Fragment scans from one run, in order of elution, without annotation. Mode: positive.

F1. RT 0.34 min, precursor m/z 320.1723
LARGE (over 33%): [149.9327; 160.9604; 184.8993]
MEDIUM (8 to 33%): [103.0001; 123.0876; 125.0521; 130.9588; 144.9140; 158.1091; 167.9169; 186.9155; 186.9451; 202.9277; 264.7753]
SMALL (up to 8%): [125.0820; 188.9102; 207.9913; 234.7546; 289.8798; 315.1038]

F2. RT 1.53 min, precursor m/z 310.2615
LARGE (over 33%): [110.0543; 110.0957; 112.1097; 122.0328; 124.0718; 139.0832; 139.9158; 141.0879; 202.9094]
MEDIUM (8 to 33%): [108.9594; 111.0423; 113.1124; 118.9203; 123.0588; 150.9546; 151.0315; 162.9336; 162.9842; 168.9027; 179.1152; 180.9044; 180.9414; 193.9205]
SMALL (up to 8%): [108.9886; 120.9901; 121.0786; 214.9384; 283.7138]

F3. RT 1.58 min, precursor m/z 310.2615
LARGE (over 33%): [110.0961; 112.1135; 139.0880]
MEDIUM (8 to 33%): [112.0744; 120.8856; 122.0596; 124.0785; 129.1323; 133.0825; 140.0819; 151.0853; 155.1227; 262.7799]
SMALL (up to 8%): [108.0940; 115.0193; 115.0343; 123.9641; 124.9779; 130.9767; 133.9957; 138.9072; 140.9075; 150.0152; 151.1164; 154.1099; 202.8989; 230.9297; 296.7104]

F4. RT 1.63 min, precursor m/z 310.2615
LARGE (over 33%): [110.0676; 112.1089; 122.0605; 139.0899]
MEDIUM (8 to 33%): [108.0769; 109.0698; 111.9046; 112.0771; 113.9704; 119.0472; 123.0608; 124.0752; 129.1344; 138.0867; 140.0866; 153.0983; 156.8939; 164.8671; 181.1384; 200.8341; 202.9113; 273.8685]
SMALL (up to 8%): [111.0386; 124.1056; 136.0699; 151.0917; 162.1078; 232.8238]

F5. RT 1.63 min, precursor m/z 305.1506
LARGE (over 33%): [112.9603; 128.9938; 131.0033; 143.0099; 151.9933; 155.0110; 157.0240; 172.8888]
MEDIUM (8 to 33%): [101.9739; 114.9802; 115.9846; 116.8900; 116.9902; 125.9852; 126.9792; 127.9838; 140.9949; 145.0252; 169.0242; 178.9805; 181.0238; 183.0141; 184.8959; 185.0411; 196.0146; 199.0657; 214.8571; 272.7659]

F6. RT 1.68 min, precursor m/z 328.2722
LARGE (over 33%): [111.1016; 122.0588; 128.8700; 137.0801; 139.0881; 202.0680]
MEDIUM (8 to 33%): [110.0576; 112.1080; 112.1419; 123.0646; 124.0784; 125.9841; 134.0457; 136.8724; 137.1526; 142.0345; 143.0167; 145.0402; 152.9055; 154.8941; 164.9984; 166.1361; 178.0825; 178.1273; 260.8290]
SMALL (up to 8%): [156.8671; 286.1973; 291.2145]

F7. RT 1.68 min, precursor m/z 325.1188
LARGE (over 33%): [112.1115; 139.0875; 202.9142]
MEDIUM (8 to 33%): [109.0245; 117.0030; 119.0476; 122.0585; 126.8856; 149.0835; 152.8999; 201.0645; 204.1979]
SMALL (up to 8%): [103.8688; 108.0080; 120.9665; 148.9046; 153.0317; 153.0967; 157.9428; 161.9620; 169.0248; 178.9361; 179.1901; 183.1427; 198.8356; 218.8031; 244.1247]

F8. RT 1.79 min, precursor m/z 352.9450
LARGE (over 33%): [122.0914]
MEDIUM (8 to 33%): [122.1394; 234.8314]
SMALL (up to 8%): [130.0787; 136.0689; 168.0676; 202.9069; 202.9353; 273.2351; 289.1979; 305.1037; 316.8333; 322.2982; 326.3181; 340.3541; 342.0255; 342.7238]

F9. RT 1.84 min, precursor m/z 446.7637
LARGE (over 33%): [212.8526]
MEDIUM (8 to 33%): [174.8943; 214.8496]
SMALL (up to 8%): [158.8837; 196.8733; 196.9107; 213.0282; 213.0891; 213.7594; 250.8077; 370.7332]

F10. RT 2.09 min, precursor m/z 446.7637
LARGE (over 33%): [212.8524]
MEDIUM (8 to 33%): [174.8972; 214.8515]
SMALL (up to 8%): [156.8836; 176.8913; 196.8693; 212.9459; 213.0320; 213.7706; 215.1131; 215.1950; 218.8597; 234.8264; 240.1305; 352.7553]

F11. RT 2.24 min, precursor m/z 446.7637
LARGE (over 33%): [212.8513]
MEDIUM (8 to 33%): [174.8932; 214.8513]
SMALL (up to 8%): [144.1155; 156.8780; 212.9641; 213.0214; 213.2499; 213.8422]

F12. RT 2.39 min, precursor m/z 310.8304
LARGE (over 33%): [110.0681; 118.9212; 121.0510; 139.0885]
MEDIUM (8 to 33%): [106.8892; 121.0844; 136.9529; 192.9249]
SMALL (up to 8%): [106.9362; 151.0284; 170.9047; 174.1395; 204.8618; 207.0264; 223.1243; 240.9775; 254.0169; 296.9496]

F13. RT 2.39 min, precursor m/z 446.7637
LARGE (over 33%): [212.8519]
MEDIUM (8 to 33%): [174.8935; 214.8514]
SMALL (up to 8%): [109.9770; 116.9953; 124.9851; 158.1037; 158.8869; 174.9878; 175.8341; 175.9044; 212.9701; 213.0296; 213.0872; 215.0162; 215.0567; 215.8705; 250.1464; 341.9295]

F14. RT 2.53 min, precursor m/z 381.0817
LARGE (over 33%): [112.1120; 123.0577; 136.9294; 220.9268]
MEDIUM (8 to 33%): [120.9614; 136.0607; 162.0735; 194.0779; 202.9019; 246.1981]
SMALL (up to 8%): [102.9793; 121.8684; 124.8504; 134.8752; 138.0444; 149.1034; 159.0105; 168.9050; 188.0612; 199.9407; 247.1256; 255.9181; 302.8605; 319.3245; 353.3174]

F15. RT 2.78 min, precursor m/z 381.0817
LARGE (over 33%): [112.1115; 136.9299; 202.9079; 220.9136; 262.9135; 282.8704]
MEDIUM (8 to 33%): [104.0576; 112.0642; 120.0780; 125.0229; 129.0941; 129.1296; 138.0526; 180.9007; 183.9710; 222.9140; 241.8799; 276.8220; 284.8557]
SMALL (up to 8%): [129.1742; 184.8764; 202.0615; 203.7670; 221.9006; 231.9535; 266.2957; 288.0412; 375.2765]

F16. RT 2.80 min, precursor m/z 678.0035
LARGE (over 33%): [312.0463; 330.0573; 330.9417; 410.9020]
MEDIUM (8 to 33%): [134.9765; 136.0627; 157.0948; 174.0200; 176.9892; 202.0656; 216.9088; 258.8280; 292.8134; 312.9279; 314.9190; 331.0544; 332.9430; 350.0012; 351.0114; 352.0115; 383.2427; 392.8746; 447.9904; 448.6818; 463.7394; 476.8960; 502.7979; 654.8350]

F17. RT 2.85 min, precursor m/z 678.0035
LARGE (over 33%): [312.0509; 330.9421; 350.0042; 410.9137]
MEDIUM (8 to 33%): [126.0950; 129.1089; 134.9872; 136.0682; 136.9406; 212.8450; 214.0695; 216.9095; 282.9252; 292.1544; 312.9330; 330.0574; 331.0588; 331.9410; 332.9497; 351.0239; 367.0031; 368.0197; 411.9077; 426.9642; 454.1844; 465.9918; 551.2737; 676.3044]

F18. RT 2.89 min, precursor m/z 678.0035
LARGE (over 33%): [136.0643; 174.0210; 216.9060; 312.0501; 312.9234; 330.9444; 350.0056; 410.9078]
MEDIUM (8 to 33%): [115.0832; 129.1345; 134.9851; 137.0640; 205.0990; 212.8621; 214.0628; 218.9079; 322.8645; 330.0635; 331.0768; 346.9700; 348.0799; 368.8292; 379.9324; 409.8199; 412.8913; 447.9911; 485.0869; 661.7946]

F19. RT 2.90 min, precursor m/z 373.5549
LARGE (over 33%): [108.0444; 136.0627]
MEDIUM (8 to 33%): [119.0357; 137.0651]
SMALL (up to 8%): [105.0556; 120.0385; 123.0586; 125.0691; 134.0564; 137.1615; 138.0581; 147.0432; 150.0557; 155.8960; 156.1104; 158.0849; 176.9964; 178.0714; 178.9500; 186.0529; 204.0674; 214.8446; 218.9322; 222.0760; 231.8535; 282.8710; 320.0564; 344.2428]

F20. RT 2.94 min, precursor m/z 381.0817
LARGE (over 33%): [136.0606; 186.9145; 202.9074; 220.9156; 232.8637]
MEDIUM (8 to 33%): [112.1149; 113.1151; 122.1144; 129.1442; 130.1487; 136.1073; 150.0567; 165.0751; 182.9420; 187.9656; 214.8475; 235.1105; 239.8591; 244.8757; 282.8568; 284.2944; 300.8826; 306.6656; 368.1818]
SMALL (up to 8%): [108.0375; 197.8437; 220.2200; 368.2456]

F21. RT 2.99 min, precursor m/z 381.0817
LARGE (over 33%): [112.1160; 122.0950; 136.0599; 220.9202]
MEDIUM (8 to 33%): [114.9304; 122.1237; 129.1312; 136.9332; 153.9093; 182.9625; 202.9058; 245.9887; 262.8799; 274.8526; 282.8793; 300.8920]
SMALL (up to 8%): [152.9779; 217.0724; 239.8646; 241.8480; 262.9282; 283.9097; 289.0730; 291.9399; 304.8254; 305.2539; 311.2460; 347.6530]

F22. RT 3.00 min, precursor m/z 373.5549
LARGE (over 33%): [136.0621]
MEDIUM (8 to 33%): [108.0440; 136.9314; 137.0684; 320.0500]
SMALL (up to 8%): [109.0424; 110.0535; 117.0544; 119.0349; 119.0610; 123.0537; 125.0740; 129.0579; 130.0635; 131.0706; 136.1408; 150.0519; 170.0913; 176.9952; 185.0433; 198.8837; 200.8956; 205.0697; 212.8433; 220.9199; 231.8418; 252.8429; 258.9419]

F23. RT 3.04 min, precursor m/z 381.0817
LARGE (over 33%): [108.0434; 112.1122; 123.0546; 129.1378; 194.9633; 200.9115; 215.8608; 220.9192]
MEDIUM (8 to 33%): [121.8424; 121.8806; 125.0363; 136.0692; 137.0630; 176.0709; 186.9208; 195.8605; 202.9000; 230.8708; 231.8603; 232.8801; 233.8698; 241.8652; 243.8527; 244.9210; 257.0463; 288.0114; 300.8817]
SMALL (up to 8%): [203.8347]

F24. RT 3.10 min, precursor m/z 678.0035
LARGE (over 33%): [136.0605; 216.9055; 312.9234; 330.0672; 330.9374; 332.9456; 350.0037; 351.0123; 402.8412; 410.9078]
MEDIUM (8 to 33%): [134.9801; 136.9515; 174.0208; 214.9576; 232.9659; 268.9893; 301.1799; 312.0409; 331.0705; 331.9290; 353.1794; 364.9989; 392.8799; 411.9068; 456.7733; 465.9812; 470.6660; 622.6028]

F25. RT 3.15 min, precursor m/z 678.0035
LARGE (over 33%): [330.9424]
MEDIUM (8 to 33%): [134.9859; 173.0473; 174.0238; 176.8985; 216.8998; 217.1410; 312.0578; 312.9435; 325.1092; 330.0654; 348.9448; 350.0181; 447.9799; 448.6805; 527.9338]
SMALL (up to 8%): [169.0847; 190.1013; 198.8838; 214.9506; 232.9623; 269.1300; 332.0036; 410.8986; 411.9127; 464.7622; 481.7339; 539.7960]

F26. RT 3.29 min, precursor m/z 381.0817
LARGE (over 33%): [108.0453; 112.1176; 123.0560; 141.0568; 220.9234; 261.1063]
MEDIUM (8 to 33%): [105.0360; 136.0607; 136.9310; 157.0774; 196.0621; 200.9209; 212.8627; 245.8759; 264.8509; 276.8363; 279.8354; 282.8883; 285.7918; 287.2105; 320.8399; 324.8556]
SMALL (up to 8%): [136.1480; 142.0347; 152.0674; 203.0365; 206.2366; 283.8973]

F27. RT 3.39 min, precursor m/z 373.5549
LARGE (over 33%): [136.0622]
MEDIUM (8 to 33%): [108.0444; 137.0673]
SMALL (up to 8%): [109.0473; 119.0385; 120.0362; 123.0542; 130.0639; 136.9294; 142.9774; 146.0617; 150.0546; 165.0703; 169.9094; 176.0843; 178.0796; 185.0268; 194.0824; 200.9160; 204.0680; 206.8175; 222.0713; 240.0862; 264.8593; 280.8837; 282.8824; 302.0356; 330.0528]

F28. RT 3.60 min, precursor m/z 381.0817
LARGE (over 33%): [202.9124; 220.9185; 282.8889; 300.8840]
MEDIUM (8 to 33%): [104.0848; 108.0454; 109.0455; 112.1120; 122.0265; 124.9536; 136.0111; 136.0630; 136.9306; 137.0690; 147.0666; 159.0679; 184.8751; 200.9173; 215.8705; 216.9020; 227.8651; 232.8591; 284.0291; 312.0482]
SMALL (up to 8%): [118.0523; 176.9972; 221.0060; 265.2482]

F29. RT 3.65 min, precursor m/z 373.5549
LARGE (over 33%): [108.0449; 136.0623]
MEDIUM (8 to 33%): [109.0457; 119.0363]
SMALL (up to 8%): [106.0634; 110.0558; 122.0606; 123.0601; 125.0679; 130.0640; 132.0517; 134.0494; 137.0586; 138.0613; 148.0349; 148.9519; 150.0561; 151.0637; 176.0581; 178.0830; 198.0180; 200.9106; 204.0610; 222.0728; 252.1303; 284.0365; 302.0383; 320.0555]

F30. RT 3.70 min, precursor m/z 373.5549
LARGE (over 33%): [108.0455; 136.0612]
MEDIUM (8 to 33%): [119.0348; 123.0528; 137.0631]
SMALL (up to 8%): [106.0324; 109.0536; 115.0393; 120.0452; 122.0620; 125.0717; 127.0670; 131.0662; 149.0138; 149.0782; 150.0540; 151.0660; 167.0010; 176.0701; 192.0577; 194.0839; 203.0644; 222.0855; 232.8761; 262.8769; 285.0249; 302.0347; 316.1176]

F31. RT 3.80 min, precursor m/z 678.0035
LARGE (over 33%): [136.0627; 312.9363; 330.9389; 350.9911]
MEDIUM (8 to 33%): [120.0857; 183.1489; 213.0900; 214.0665; 232.0817; 238.8706; 312.0547; 313.0391; 330.0548; 331.0551; 332.9398; 350.8786; 369.0162; 382.9456; 409.2349; 410.9067; 412.9149; 413.7360; 428.9232; 447.9581; 449.8133; 467.4568; 484.7531; 521.6671]

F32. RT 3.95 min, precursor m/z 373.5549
LARGE (over 33%): [108.0449; 136.0624]
MEDIUM (8 to 33%): [136.9316; 137.0628; 234.8668]
SMALL (up to 8%): [106.0284; 109.0487; 119.0365; 121.0275; 122.9883; 123.0558; 124.0413; 148.0725; 148.9992; 150.0570; 151.0669; 152.9087; 158.9840; 175.0878; 176.0871; 176.9900; 178.0799; 203.0743; 204.0654; 280.8900; 284.0299; 312.0348; 320.0542]

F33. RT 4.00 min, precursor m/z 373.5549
LARGE (over 33%): [108.0453; 136.0635]
MEDIUM (8 to 33%): [109.0478]
SMALL (up to 8%): [117.0580; 119.0367; 120.0435; 121.0240; 122.0564; 125.0684; 136.9481; 137.0676; 146.0552; 149.0554; 152.9021; 158.9825; 160.0524; 176.0841; 180.0015; 194.0799; 194.8529; 198.8772; 204.0679; 218.9190; 220.9232; 240.0256; 240.0899; 256.0506; 302.0380]

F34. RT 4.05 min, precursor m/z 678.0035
LARGE (over 33%): [136.0645; 312.0414; 330.9327]
MEDIUM (8 to 33%): [137.0647; 201.1330; 215.1053; 282.9081; 297.1519; 330.0554; 350.0022; 352.0112; 410.8826; 438.2177; 467.0127; 484.0873; 522.6953; 528.9508; 563.6411; 582.6580]
SMALL (up to 8%): [215.1387; 218.1796; 274.9104; 360.1723; 447.2257; 465.9811; 511.5280; 521.6896; 563.7023]

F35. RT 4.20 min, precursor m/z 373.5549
LARGE (over 33%): [108.0452; 136.0623]
MEDIUM (8 to 33%): [119.0371; 137.0621]
SMALL (up to 8%): [106.0289; 106.0612; 119.0772; 120.0416; 125.0665; 136.9290; 137.8733; 139.0883; 149.0768; 150.0546; 151.0578; 165.0633; 171.0106; 176.0760; 177.0011; 178.0744; 187.0416; 187.0694; 204.0712; 216.9022; 262.8639; 280.8850; 302.0569; 303.0508]

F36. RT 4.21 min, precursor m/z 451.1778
LARGE (over 33%): [281.1031; 282.1076; 309.1341; 412.4926]
MEDIUM (8 to 33%): [110.0678; 153.0666; 164.0858; 221.0903; 251.1022; 253.1016; 255.0990; 265.1102; 266.0768; 269.0659; 280.0935; 283.0961; 310.1392; 311.1429; 358.1086]
SMALL (up to 8%): [144.0487; 187.0464; 210.0491; 217.8897; 239.0990; 264.8663; 290.1121; 295.1095; 346.0944]

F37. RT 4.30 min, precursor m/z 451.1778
LARGE (over 33%): [281.1013; 309.1313]
MEDIUM (8 to 33%): [238.0799; 240.0703; 253.1024; 266.0699; 267.1266; 276.1002; 280.0950; 282.1095; 297.1058; 310.1546; 329.0641; 359.1118]
SMALL (up to 8%): [103.0515; 107.9780; 147.0560; 160.0507; 162.0600; 183.0623; 236.0979; 265.0881; 266.1257; 283.1112; 311.1468; 362.0930; 375.1122; 390.1232]

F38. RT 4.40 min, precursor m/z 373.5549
LARGE (over 33%): [108.0452; 136.0620]
MEDIUM (8 to 33%): [136.9262; 137.0631]
SMALL (up to 8%): [104.0485; 106.0661; 109.0461; 110.0455; 110.9813; 117.0446; 119.0355; 120.0395; 120.0765; 121.0538; 123.0542; 125.0706; 130.0622; 140.1026; 148.0677; 149.0213; 150.0574; 150.9866; 186.0499; 202.9118; 204.0717; 262.8697; 282.9005; 330.0676]

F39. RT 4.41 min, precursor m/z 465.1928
LARGE (over 33%): [254.1181; 281.1032; 282.1123; 295.1161; 299.1107; 309.1329; 310.1397; 447.1803]
MEDIUM (8 to 33%): [107.0553; 136.0587; 136.9341; 213.0822; 239.0940; 239.7837; 280.1289; 283.0807; 283.1154; 284.0532; 291.1228; 306.7915; 348.8754; 354.0183; 360.1284; 373.0894; 377.1110; 390.1222; 416.1458; 450.2049]

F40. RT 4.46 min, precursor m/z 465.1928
LARGE (over 33%): [171.0828; 194.0779; 223.0652; 238.0848; 252.0826; 253.1086; 255.0880; 256.1292; 265.1014; 267.1337; 281.1009; 282.0979; 309.1378; 310.2928; 312.1510]
MEDIUM (8 to 33%): [111.0687; 164.0877; 175.0896; 213.0550; 220.9117; 280.1007; 283.1163; 295.1184; 310.1390; 329.0648; 350.7831; 389.1020; 418.7813]

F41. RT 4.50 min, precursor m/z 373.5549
LARGE (over 33%): [108.0453; 136.0630]
MEDIUM (8 to 33%): [137.0612]
SMALL (up to 8%): [104.0575; 109.0459; 117.0507; 119.0355; 120.0331; 122.0613; 123.0565; 134.9531; 136.9303; 157.8081; 158.0611; 163.0502; 176.0760; 176.9906; 193.9507; 198.8860; 240.0320; 240.8454; 262.8781; 279.9984; 286.7836; 292.8388; 294.8165; 302.0507; 312.0570]

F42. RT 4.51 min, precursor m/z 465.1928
LARGE (over 33%): [281.1042; 309.1349; 310.1461; 311.1476]
MEDIUM (8 to 33%): [143.1185; 215.0854; 225.0844; 237.1227; 272.7987; 276.1020; 280.0639; 283.1112; 284.8624; 290.1017; 291.1328; 297.0898; 298.0992; 358.1067; 390.1323; 447.1793]
SMALL (up to 8%): [153.0585; 240.0789; 253.0841; 282.1102; 284.1154; 289.8236; 362.0916; 392.1182]

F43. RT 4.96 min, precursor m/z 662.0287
LARGE (over 33%): [158.0416; 216.9950; 312.0509; 314.9612; 451.9967]
MEDIUM (8 to 33%): [119.0108; 123.0544; 136.0647; 136.0871; 202.9438; 268.1278; 278.9451; 280.8857; 315.0507; 330.0422; 331.0723; 334.0284; 381.1926; 385.0565; 396.9217; 433.9685]
SMALL (up to 8%): [218.9350; 316.9098; 380.9702; 455.0106; 468.2971; 513.9507; 545.2360]

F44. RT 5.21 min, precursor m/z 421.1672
LARGE (over 33%): [240.0620; 241.1019; 269.1037]
MEDIUM (8 to 33%): [108.0736; 120.0769; 136.0618; 145.0375; 147.0398; 171.0507; 172.0503; 215.0824; 226.0906; 237.0724; 242.0860; 243.1169; 253.9648; 271.1144; 272.8116; 285.0925; 286.1064; 292.8543; 298.1419]
SMALL (up to 8%): [128.0570; 204.0715; 216.9035; 297.1392; 318.0891; 351.0846]

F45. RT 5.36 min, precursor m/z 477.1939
LARGE (over 33%): [136.0563; 203.8399; 297.1036]
MEDIUM (8 to 33%): [129.1039; 162.0679; 162.9619; 164.0817; 204.0160; 282.1122; 283.1088; 300.8842; 309.1328; 310.1409; 311.1502; 328.1508; 338.8259; 474.8007]
SMALL (up to 8%): [203.9433; 253.1220; 296.9065; 299.1147; 305.0549; 321.0474; 344.8531; 348.0860; 351.0893; 459.1723; 460.1776]

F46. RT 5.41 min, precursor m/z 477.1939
LARGE (over 33%): [108.0434; 120.0793; 281.0992; 285.1180; 297.1016; 310.1473; 326.1386; 347.0953; 459.1807; 460.2067]
MEDIUM (8 to 33%): [157.0755; 162.0670; 215.1057; 224.1740; 258.0391; 267.0289; 268.0905; 283.1249; 295.1187; 296.9167; 297.1628; 298.1395; 302.9063; 303.0496; 330.8713; 342.1628; 364.7461; 431.1646]

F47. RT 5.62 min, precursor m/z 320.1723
LARGE (over 33%): [140.9556; 202.9086]
MEDIUM (8 to 33%): [108.0427; 124.9358; 180.0954; 182.9116; 198.9631]
SMALL (up to 8%): [120.9535; 130.9933; 184.8961; 201.9148; 202.9898; 220.9371; 229.0607; 232.2699]

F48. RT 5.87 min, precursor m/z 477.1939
LARGE (over 33%): [281.1055; 282.1011; 302.8139; 310.1372; 311.1481]
MEDIUM (8 to 33%): [133.0639; 167.0728; 179.0617; 191.1021; 225.0982; 253.0885; 254.1160; 255.0845; 257.1471; 280.0985; 281.7931; 283.1095; 291.1400; 293.8546; 297.0829; 297.8332; 298.1574; 299.1139; 309.1434; 312.0175; 348.0846; 459.1836; 460.1700]

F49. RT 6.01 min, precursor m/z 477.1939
LARGE (over 33%): [281.1058; 310.1440]
MEDIUM (8 to 33%): [129.1022; 200.0708; 235.0721; 267.1213; 275.0907; 277.1090; 280.1006; 282.1057; 283.1190; 292.1372; 297.1006; 309.1345; 318.8397; 375.1147; 459.1877]
SMALL (up to 8%): [145.0391; 185.0378; 240.0668; 251.0931; 254.1152; 269.0780; 284.1239; 291.1381; 300.8918; 325.1349; 402.7560]

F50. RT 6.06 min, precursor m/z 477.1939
LARGE (over 33%): [281.1041]
MEDIUM (8 to 33%): [253.0899; 280.0909; 282.1073; 283.1133; 297.0960; 309.1313; 310.1442; 459.1839]
SMALL (up to 8%): [150.0537; 160.0557; 164.0786; 164.9384; 182.0708; 186.0651; 199.0708; 221.0811; 238.0928; 251.1089; 252.0874; 254.1211; 263.0998; 266.0815; 269.0719; 296.0944; 311.1433; 331.0841; 460.1798]

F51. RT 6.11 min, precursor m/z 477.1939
LARGE (over 33%): [281.1020; 309.1412]
MEDIUM (8 to 33%): [136.0476; 251.1031; 255.1070; 266.0788; 268.1263; 282.1053; 283.1233; 297.1003; 310.1440; 459.1707]
SMALL (up to 8%): [142.0616; 170.0629; 207.0706; 239.0526; 240.0645; 253.0710; 264.0571; 276.0929; 279.0856; 294.1176; 310.2408; 330.0534; 354.8066; 375.1222; 406.7234; 461.1747]

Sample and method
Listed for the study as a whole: mouse, rat, dog, Homo sapiens
Mass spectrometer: 6530 QTOF
Time: 4 hours
Material: liver microsomes
Data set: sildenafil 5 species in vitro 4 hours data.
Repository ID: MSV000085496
